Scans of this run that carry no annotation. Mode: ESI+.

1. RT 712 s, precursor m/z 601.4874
m/z           интенсивность
601.486       10000
435.279       805
297.102       416
283.085       1276
282.108       637
281.106       1937
268.091       691
267.090       2273
263.095       487
249.081       665
249.012       465
248.013       965
247.013       4207
232.997       2092
231.014       1191
230.002       1663
229.002       8086
217.002       1073
215.988       648
214.987       3381
214.006       937
213.007       6216
211.990       408
210.992       2147
199.992       509
198.992       2656
198.012       1038
197.012       5747
196.977       1343
195.996       952
194.997       4160
182.995       484
180.981       1892
180.003       648
179.002       3350
164.985       1477

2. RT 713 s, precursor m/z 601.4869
m/z           интенсивность
601.487       10000
435.275       712
301.094       438
299.087       417
297.100       903
283.086       1207
282.108       508
281.106       1667
268.091       853
267.089       2517
249.078       915
249.009       731
248.014       660
247.012       4119
232.996       1694
231.014       1357
230.003       1609
229.002       8340
217.001       1160
214.987       3486
214.006       1226
213.007       6426
211.991       567
210.991       2087
199.992       470
198.992       2661
198.012       992
197.012       5850
196.976       1388
195.996       849
194.996       4041
182.995       518
180.981       1838
180.002       808
179.001       3960
164.985       1523

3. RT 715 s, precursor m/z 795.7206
m/z           интенсивность
795.718       10000
793.689       1539
792.687       325
782.610       228
739.688       457
738.682       253
737.691       240
667.645       526
656.620       237
593.346       307
585.536       231
461.328       255
299.056       267
193.086       240
153.051       562
151.144       253
124.088       1478
117.089       312

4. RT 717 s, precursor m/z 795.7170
m/z           интенсивность
795.718       10000
793.691       1102
793.580       245
792.691       338
792.552       187
751.701       226
740.713       216
739.669       539
737.696       238
699.632       189
697.640       187
669.614       202
668.643       228
667.633       457
593.341       233
461.334       192
355.068       284
323.248       187
124.085       794
123.081       342

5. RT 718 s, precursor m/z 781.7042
m/z           интенсивность
781.705       10000
779.778       298
779.689       2357
778.670       348
777.678       441
725.677       901
724.660       418
723.648       360
697.657       488
663.445       313
607.388       499
355.065       298
298.088       356
124.085       298
122.094       375

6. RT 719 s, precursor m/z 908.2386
m/z           интенсивность
908.236       380
448.107       245
447.113       510
446.116       518
445.119       1791
432.086       347
431.088       531
430.086       1250
429.091       2474
415.037       370
374.082       301
373.096       1176
372.102       1975
371.102       4885
361.026       459
360.029       921
359.030       3508
358.068       541
357.066       1992
356.071       3599
355.071       10000
342.018       245
341.018       526
301.060       472
300.064       875
299.062       4666
298.082       436
297.085       1383
286.013       355
285.011       1517
281.050       1061
267.003       378
225.041       798
223.065       2908
167.056       694
149.043       372

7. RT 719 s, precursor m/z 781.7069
m/z           интенсивность
781.706       10000
779.692       2695
779.624       728
727.657       331
725.687       388
723.662       842
719.505       336
679.360       331
551.318       379
356.064       392
211.092       401
124.084       702

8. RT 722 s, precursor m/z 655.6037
m/z           интенсивность
655.601       10000
653.579       2013
652.566       573
409.298       421
407.307       443
237.112       307
197.082       291
181.091       294
171.015       440
163.107       247
155.020       288
153.002       374

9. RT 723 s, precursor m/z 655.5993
m/z           интенсивность
655.599       10000
653.585       1364
653.410       192
652.554       227
639.541       208
407.299       377
181.086       157
173.009       330
171.015       515
154.998       222
153.005       354
137.008       204
125.099       157

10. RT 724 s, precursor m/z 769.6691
m/z           интенсивность
767.693       10000
767.442       759
766.668       1913
766.601       653
766.514       782
754.710       622
711.669       759
711.621       964
709.632       690
669.607       599
153.054       835

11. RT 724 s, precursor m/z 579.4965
m/z           интенсивность
579.497       10000
577.513       426
577.436       448
577.362       430

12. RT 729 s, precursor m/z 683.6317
m/z           интенсивность
683.633       10000
681.614       3989
681.566       3091
680.589       457
680.549       318
552.337       325
551.331       496
496.269       286
495.264       328
474.996       342
431.082       349
430.094       384
429.092       1565
418.996       363
391.300       510
361.030       377
360.028       681
359.028       2695
356.067       447
355.070       1683
341.021       845
300.063       318
299.063       618
295.100       297
286.008       272
285.011       370
267.003       332
239.096       1642
227.035       311
225.042       936
224.067       377
222.088       433
221.082       391
207.035       307
171.015       328
167.057       811

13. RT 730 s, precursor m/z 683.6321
m/z           интенсивность
683.631       10000
681.614       4268
681.561       3669
680.590       763
607.385       296
495.264       608
430.097       405
429.087       946
361.028       646
360.028       670
359.028       1176
355.070       393
341.019       300
299.065       362
239.096       615
225.043       436
223.066       370
171.015       561
157.019       312

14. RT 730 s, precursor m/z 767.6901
m/z           интенсивность
767.690       10000
765.666       1669
764.528       317
667.628       331
453.210       271
123.116       278

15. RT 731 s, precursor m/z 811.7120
m/z           интенсивность
811.717       10000
809.704       3391
808.753       394
808.683       662
755.677       409
754.686       576
753.681       581
712.679       520
247.009       414
178.999       920

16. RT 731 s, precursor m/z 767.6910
m/z           интенсивность
767.687       10000
765.744       334
765.671       1228
765.564       422
765.182       252
751.649       231
723.666       274
706.499       252
705.494       261
229.002       301
123.041       368
88.111        234

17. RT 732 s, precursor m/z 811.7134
m/z           интенсивность
811.714       10000
809.698       5098
809.504       396
808.708       523
793.724       547
755.679       443
753.705       637
751.679       618
723.702       382
450.293       368

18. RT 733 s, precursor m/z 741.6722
m/z           интенсивность
741.678       10000
739.662       7002
739.507       534
738.655       797
738.615       549
725.678       515
684.636       442
683.645       529
434.299       495
433.299       1097
356.077       447
166.133       384

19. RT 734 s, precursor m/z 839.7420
m/z           интенсивность
839.746       10000
837.735       4358
837.625       3005
836.725       822
835.726       499
783.718       781
781.698       663

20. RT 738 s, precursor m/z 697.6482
m/z           интенсивность
697.646       10000
695.628       1158
695.486       113
694.583       70
678.571       69
124.088       69
123.042       197

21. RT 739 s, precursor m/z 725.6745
m/z           интенсивность
725.676       10000
723.659       2900
723.536       316
722.637       470
686.435       825
685.434       2253
667.645       337
663.462       470
608.392       369
607.395       502
552.338       334
307.169       277
165.092       355
123.044       432

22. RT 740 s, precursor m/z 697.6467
m/z           интенсивность
697.647       10000
695.633       1074
694.617       138
694.566       93
683.660       69
641.560       91
355.068       89
223.091       83
181.084       73
123.041       260
111.115       82
111.080       83

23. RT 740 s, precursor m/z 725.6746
m/z           интенсивность
725.677       10000
723.661       5737
723.562       488
722.507       682
707.620       351
686.449       649
685.435       2357
608.400       323
607.386       484
551.338       343
495.262       387
307.158       319
137.054       335

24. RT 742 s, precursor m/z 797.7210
m/z           интенсивность
797.724       10000
795.720       9888
795.608       587
795.542       367
794.696       629
741.708       729
740.693       757
739.685       1142
737.688       404
667.632       495
585.551       408
124.085       1331

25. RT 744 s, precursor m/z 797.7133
m/z           интенсивность
797.722       10000
795.716       6650
795.598       450
794.708       1206
740.713       717
739.689       795
197.010       428
123.081       363

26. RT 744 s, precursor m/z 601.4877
m/z           интенсивность
601.487       10000
435.278       557
301.094       499
297.102       597
284.087       448
283.087       1451
282.109       537
281.105       1989
267.090       2311
265.075       569
249.080       659
249.008       657
248.012       624
247.014       4072
232.997       2117
231.015       875
231.003       848
230.002       1385
229.002       7939
217.001       933
215.986       533
214.986       3450
214.007       962
213.007       6240
210.992       1896
198.992       2522
198.012       611
197.012       5010
196.977       1024
195.999       652
194.997       3652
182.995       632
180.981       1780
180.001       525
179.002       3694
164.986       1232

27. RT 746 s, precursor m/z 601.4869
m/z           интенсивность
601.485       10000
435.277       662
301.096       476
299.085       410
297.101       501
283.087       1237
282.106       476
281.107       2505
268.092       757
267.091       2649
263.093       398
249.082       881
249.005       587
248.014       672
247.012       4199
232.997       1642
230.999       1131
230.004       1497
229.002       8599
217.001       945
215.987       825
214.987       3662
214.008       1205
213.008       5830
210.992       1799
198.991       2839
198.011       792
197.012       5669
196.977       1287
195.997       595
194.996       3530
182.997       438
180.981       1984
180.003       719
179.002       3311
164.985       1307

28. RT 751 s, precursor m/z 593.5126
m/z           интенсивность
593.513       10000
591.374       491
355.068       654
299.064       851
285.006       573
251.126       442
123.044       447

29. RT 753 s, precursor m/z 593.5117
m/z           интенсивность
593.514       10000
591.493       569
591.367       507
591.313       550
356.075       707
310.309       482
299.059       1019

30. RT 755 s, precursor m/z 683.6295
m/z           интенсивность
683.629       10000
681.608       2052
681.495       621
680.582       1509
392.318       533
359.029       433
239.096       438
171.014       488
123.042       1060

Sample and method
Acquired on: maXis
Method: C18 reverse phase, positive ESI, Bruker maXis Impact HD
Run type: blank
Dataset: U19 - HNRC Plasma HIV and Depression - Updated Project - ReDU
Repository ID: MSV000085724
